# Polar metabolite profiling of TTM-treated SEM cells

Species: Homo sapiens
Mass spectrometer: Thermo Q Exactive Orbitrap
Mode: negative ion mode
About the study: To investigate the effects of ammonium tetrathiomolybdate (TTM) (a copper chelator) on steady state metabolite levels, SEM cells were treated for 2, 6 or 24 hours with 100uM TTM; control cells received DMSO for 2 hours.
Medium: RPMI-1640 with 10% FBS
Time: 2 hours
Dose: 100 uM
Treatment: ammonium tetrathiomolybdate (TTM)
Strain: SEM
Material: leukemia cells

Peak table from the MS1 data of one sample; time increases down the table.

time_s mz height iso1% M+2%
503 278.072 6.2e5 - -
505 134.988 1.3e6 - -
505 320.070 7.2e5 - -
505 201.981 4.8e5 - -
505 276.072 3.5e5 - -
506 210.040 8.5e5 - -
506 136.040 4.3e5 - -
506 226.035 3.9e5 - -
506 179.056 3.3e5 - -
507 236.077 1.4e6 - -
507 279.032 9.4e5 - -
507 216.051 6.3e5 - -
507 140.035 6.2e5 - -
507 493.063 6.1e5 - -
507 423.077 5.6e5 - -
507 285.072 4.2e5 - -
507 357.030 3.4e5 - -
508 220.046 3.2e6 - -
508 407.063 8.3e5 - -
508 112.985 8.2e5 - -
508 146.046 6.0e5 - -
508 173.045 3.8e5 - -
510 437.074 2.7e6 - -
510 264.072 1.7e6 - -
510 135.048 7.5e5 - -
510 139.984 7.2e5 - -
510 364.068 5.5e5 - -
510 135.014 5.4e5 - -
510 153.019 4.8e5 - -
510 298.057 4.1e5 - -
511 160.025 1.1e6 - -
511 218.067 8.0e5 - -
511 429.088 7.8e5 - -
511 465.068 7.5e5 - -
511 436.077 7.3e5 - -
511 390.104 6.4e5 - -
511 308.098 6.3e5 - -
511 375.073 5.0e5 - -
511 356.083 4.7e5 - -
511 304.067 3.3e5 - -
511 81.046 3.1e5 - -
512 351.074 2.0e6 - -
512 418.995 8.5e5 - -
512 157.012 5.2e5 - -
512 126.019 4.4e5 - -
512 129.092 3.7e5 - -
512 93.034 3.6e5 - -
513 397.964 2.7e6 - -
513 162.839 2.7e6 - -
513 307.988 2.1e6 - -
513 396.970 2.1e6 - -
513 308.980 1.9e6 - -
513 131.035 1.4e6 - -
513 276.987 1.2e6 - -
513 327.029 1.0e6 - -
513 188.056 1.0e6 - -
513 391.069 7.2e5 - -
513 281.031 6.9e5 - -
513 143.071 5.0e5 - -
513 114.056 4.8e5 - -
513 353.053 3.7e5 - -
514 234.061 1.7e6 - -
514 221.066 6.7e5 - -
514 401.093 6.6e5 - -
514 563.045 6.3e5 - -
514 312.071 5.0e5 - -
515 231.062 3.1e6 - -
515 100.040 1.0e6 - -
515 143.035 5.7e5 - -
515 101.004 5.2e5 - -
515 303.035 5.2e5 - -
515 389.072 4.7e5 - -
515 204.051 4.4e5 - -
515 125.006 4.3e5 - -
515 76.012 2.7e5 - -
517 325.023 3.2e6 - -
517 421.011 1.2e6 - -
517 333.083 8.0e5 - -
517 418.067 5.8e5 - -
517 168.984 5.1e5 - -
517 73.029 4.7e5 - -
517 300.072 3.8e5 - -
517 77.267 3.4e5 - -
518 223.045 3.3e6 - -
518 301.077 1.8e6 - -
518 439.148 1.8e6 26 -
518 422.143 9.8e5 - -
518 293.068 8.9e5 - -
518 351.054 8.6e5 - -
518 393.000 6.5e5 - -
518 171.102 5.7e5 - -
518 273.072 5.1e5 - -
519 249.024 8.9e5 - -
519 303.072 3.8e5 - -
519 82.030 3.2e5 - -
520 165.049 3.2e6 - -
520 357.067 3.1e6 22 -
520 99.008 1.8e6 - -
520 164.983 1.4e6 - -
520 171.006 1.2e6 - -
520 373.024 1.0e6 - -
520 403.109 9.2e5 - -
520 369.044 6.8e5 - -
520 743.046 6.4e5 - -
520 339.034 4.3e5 - -
520 254.029 3.4e5 - -
520 157.050 3.3e5 - -
521 130.051 3.5e6 - -
521 280.028 3.3e6 - -
521 339.056 1.7e6 - -
521 330.075 8.1e5 - -
521 366.970 6.6e5 - -
521 359.082 5.4e5 - -
521 381.013 4.8e5 - -
521 101.004 4.3e5 - -
521 376.128 4.2e5 - -
521 255.992 3.8e5 - -
521 83.014 3.5e5 - -
522 391.088 8.9e5 - -
522 318.096 8.5e5 - -
522 172.025 7.6e5 - -
522 84.770 5.5e5 - -
522 98.025 5.2e5 - -
522 396.024 4.8e5 - -
522 199.170 4.1e5 - -
523 252.033 2.3e6 20 -
523 451.021 1.9e6 22 -
523 187.022 1.5e6 - -
523 220.082 1.4e6 - -
523 246.061 1.1e6 - -
523 275.088 5.7e5 - -
523 81.046 4.9e5 - -
523 703.099 4.9e5 - -
525 411.094 2.3e6 - -
525 218.924 5.7e5 - -
525 168.001 4.5e5 - -
526 366.072 8.2e5 - -
526 168.048 7.5e5 - -
526 229.958 7.3e5 - -
526 171.102 4.9e5 - -
526 321.093 3.7e5 - -
526 255.050 3.1e5 - -
527 253.056 1.2e6 - -
527 421.062 7.2e5 - -
527 406.099 6.7e5 - -
527 281.050 6.3e5 - -
527 294.083 4.2e5 - -
527 725.080 3.5e5 - -
528 221.030 2.0e6 - -
528 168.012 1.4e6 - -
528 88.040 1.4e6 - -
528 267.071 1.1e6 - -
528 108.045 6.1e5 - -
528 322.086 5.4e5 - -
528 373.098 5.3e5 - -
528 203.056 4.6e5 - -
528 245.077 4.1e5 - -
528 226.035 3.1e5 - -
529 367.068 2.8e6 15 -
529 171.041 8.0e5 - -
529 298.056 3.9e5 - -
529 398.072 3.5e5 - -
529 272.077 2.7e5 - -
530 382.088 4.2e5 - -
530 268.017 4.1e5 - -
530 92.047 3.5e5 - -
530 93.034 2.7e5 - -
531 291.035 2.5e6 - -
531 197.808 1.1e6 - -
531 293.067 6.7e5 - -
531 163.061 4.5e5 - -
531 337.094 3.3e5 - -
531 381.067 2.9e5 - -
533 333.067 9.8e5 - -
533 296.041 6.8e5 - -
533 86.025 3.1e5 - -
534 346.055 1.4e6 - -
534 251.077 4.6e5 - -
535 101.061 5.6e5 - -
535 237.003 4.8e5 - -
535 209.009 3.0e5 - -
536 369.084 1.8e6 - -
536 269.014 1.2e6 - -
536 143.035 7.5e5 - -
536 203.067 3.2e5 - -
536 292.038 3.2e5 - -
536 316.067 2.8e5 - -
537 466.088 2.0e6 - -
537 166.054 1.2e6 - -
537 383.082 7.0e5 - -
537 293.067 4.5e5 - -
537 135.945 3.0e5 - -
537 376.088 2.9e5 - -
538 662.102 2.6e6 35 -
538 540.052 1.5e6 14 -
538 218.038 9.1e5 - -
538 339.091 6.8e5 - -
538 368.088 4.2e5 - -
538 469.088 3.9e5 - -
538 587.108 3.2e5 - -
538 279.059 2.5e5 - -
540 391.079 1.2e6 - -
540 496.032 4.5e5 - -
540 787.117 3.3e5 - -
540 87.045 3.1e5 - -
540 390.084 2.8e5 - -
540 157.050 2.6e5 - -
540 326.061 2.6e5 - -
540 199.990 2.5e5 - -
541 128.035 3.6e6 - -
541 342.062 7.0e5 - -
541 312.036 6.6e5 - -
541 123.008 5.6e5 - -
541 111.020 5.4e5 - -
541 168.043 4.8e5 - -
541 121.040 3.1e5 - -
541 352.086 2.7e5 - -
542 381.084 3.6e6 - -
542 118.051 3.2e6 - -
542 305.032 2.8e6 - -
542 409.079 2.7e6 - -
542 407.063 2.5e6 - -
542 272.088 2.3e6 - -
542 201.051 2.3e6 - -
542 260.992 2.2e6 - -
542 379.069 2.2e6 - -
542 152.989 2.1e6 - -
542 155.000 2.1e6 - -
542 191.036 2.1e6 - -
542 309.082 2.0e6 - -
542 276.041 2.0e6 - -
542 421.079 2.0e6 - -
542 436.077 1.9e6 - -
542 391.069 1.8e6 - -
542 350.975 1.8e6 - -
542 351.073 1.7e6 - -
542 135.035 1.7e6 - -
542 439.090 1.6e6 - -
542 275.013 1.5e6 - -
542 291.083 1.1e6 - -
542 300.072 1.1e6 - -
542 435.058 9.9e5 - -
542 135.025 9.7e5 - -
542 397.079 9.4e5 - -
542 353.053 8.9e5 - -
542 523.110 7.0e5 - -
542 263.088 6.6e5 - -
542 451.090 6.4e5 - -
542 237.124 6.3e5 - -
542 134.865 5.7e5 - -
542 118.004 5.6e5 - -
542 509.094 5.4e5 - -
542 323.042 5.3e5 - -
542 290.087 3.7e5 - -
542 165.057 3.5e5 - -
542 390.072 3.5e5 - -
542 253.035 3.3e5 - -
542 358.078 3.3e5 - -
543 419.063 3.0e6 20 -
543 127.051 2.3e6 - -
543 271.003 8.5e5 - -
543 283.066 7.9e5 - -
543 129.055 6.3e5 - -
543 224.056 4.7e5 - -
543 178.992 4.3e5 - -
543 143.071 3.4e5 - -
543 241.046 3.1e5 - -
543 164.035 2.9e5 - -
543 392.083 2.9e5 - -
543 440.048 2.8e5 - -
543 457.088 2.5e5 - -
544 121.029 1.8e6 - -
544 173.045 1.6e6 - -
544 418.067 9.2e5 - -
544 363.093 8.4e5 - -
544 236.049 5.2e5 - -
544 401.093 4.8e5 - -
544 208.025 3.2e5 - -
544 352.068 3.2e5 - -
544 227.201 2.5e5 - -
544 146.059 2.4e5 - -
544 186.040 2.2e5 - -
545 293.033 4.3e5 - -
545 109.040 3.1e5 - -
545 433.062 2.9e5 - -
545 242.030 2.8e5 - -
545 493.100 2.5e5 - -
546 165.019 2.0e6 - -
546 456.086 1.3e6 - -
546 236.020 6.1e5 - -
546 158.046 3.8e5 - -
546 423.114 3.5e5 - -
546 435.077 3.0e5 - -
548 325.058 2.1e6 14 -
548 247.093 4.2e5 - -
548 354.104 2.9e5 - -
549 184.025 2.7e6 - -
549 266.087 1.9e6 - -
549 113.035 1.3e6 - -
549 397.025 5.7e5 - -
549 374.090 3.6e5 - -
549 200.997 3.4e5 - -
549 375.074 2.6e5 - -
550 171.030 1.9e6 - -
550 351.082 1.5e6 - -
550 497.094 1.2e6 27 -
550 186.004 8.5e5 - -
550 283.264 5.2e5 - -
550 346.991 5.1e5 - -
550 178.035 4.5e5 - -
550 123.902 3.3e5 - -
550 370.077 2.2e5 - -
551 152.035 1.4e6 - -
551 114.019 9.8e5 - -
551 496.097 3.5e5 - -
552 295.885 1.1e6 - -
552 297.882 7.6e5 - -
552 166.051 4.8e5 - -
552 409.127 2.8e5 - -
552 171.066 2.6e5 - -
552 238.035 2.5e5 - -
553 261.072 3.2e6 13 -
555 96.009 3.5e5 - -
555 151.025 3.5e5 - -
555 157.050 2.9e5 - -
555 242.066 2.2e5 - -
556 169.014 3.0e6 - -
556 180.030 7.8e5 - -
556 96.977 5.2e5 - -
556 475.002 3.8e5 - -
556 449.092 3.3e5 - -
556 438.093 3.1e5 - -
556 128.010 2.5e5 - -
556 248.973 2.4e5 - -
557 185.009 2.5e6 9 -
557 168.029 1.6e6 - -
557 255.051 6.7e5 - -
557 136.040 5.8e5 - -
557 279.072 4.7e5 - -
557 99.045 2.7e5 - -
557 135.945 2.6e5 - -
558 231.062 9.7e5 - -
558 172.958 8.6e5 - -
558 86.025 2.1e5 - -
559 185.028 2.3e5 - -
561 257.981 3.4e6 - -
561 393.103 9.7e5 - -
561 153.030 4.8e5 - -
561 142.014 2.8e5 - -
561 183.049 2.7e5 - -
561 290.088 2.1e5 - -
563 349.059 4.3e5 - -
563 199.044 3.3e5 - -
563 382.096 3.3e5 - -
563 73.029 2.6e5 - -
563 302.088 2.6e5 - -
563 427.036 2.5e5 - -
564 288.083 2.3e6 - -
564 190.072 7.6e5 - -
564 210.040 6.8e5 - -
564 178.014 5.3e5 - -
564 216.098 4.3e5 - -
564 535.025 4.0e5 - -
564 465.088 3.2e5 - -
565 183.013 2.8e5 - -
566 138.986 3.3e6 - -
566 229.976 2.6e6 - -
566 276.987 2.1e6 - -
566 310.066 2.1e6 - -
566 293.175 1.4e6 - -
566 260.992 1.4e6 - -
566 305.032 9.7e5 - -
566 295.047 7.6e5 - -
566 168.984 7.0e5 - -
566 458.039 5.1e5 - -
566 370.078 4.4e5 - -
566 249.024 3.7e5 - -
566 252.036 3.6e5 - -
566 425.073 3.4e5 - -
566 325.020 3.3e5 - -
567 317.051 2.6e6 - -
567 175.024 1.8e6 - -
567 291.072 1.1e6 - -
567 167.993 1.1e6 - -
567 269.030 7.8e5 - -
567 327.035 6.7e5 - -
567 296.098 5.9e5 - -
567 313.056 5.8e5 - -
567 222.004 5.3e5 - -
567 252.014 4.5e5 - -
567 240.998 4.2e5 - -
567 310.056 3.9e5 - -
567 420.114 3.7e5 - -
567 194.038 3.6e5 - -
568 259.045 2.0e6 - -
568 124.004 1.8e6 - -
568 299.040 1.7e6 - -
568 273.061 1.7e6 - -
568 348.093 1.5e6 - -
568 232.046 1.2e6 - -
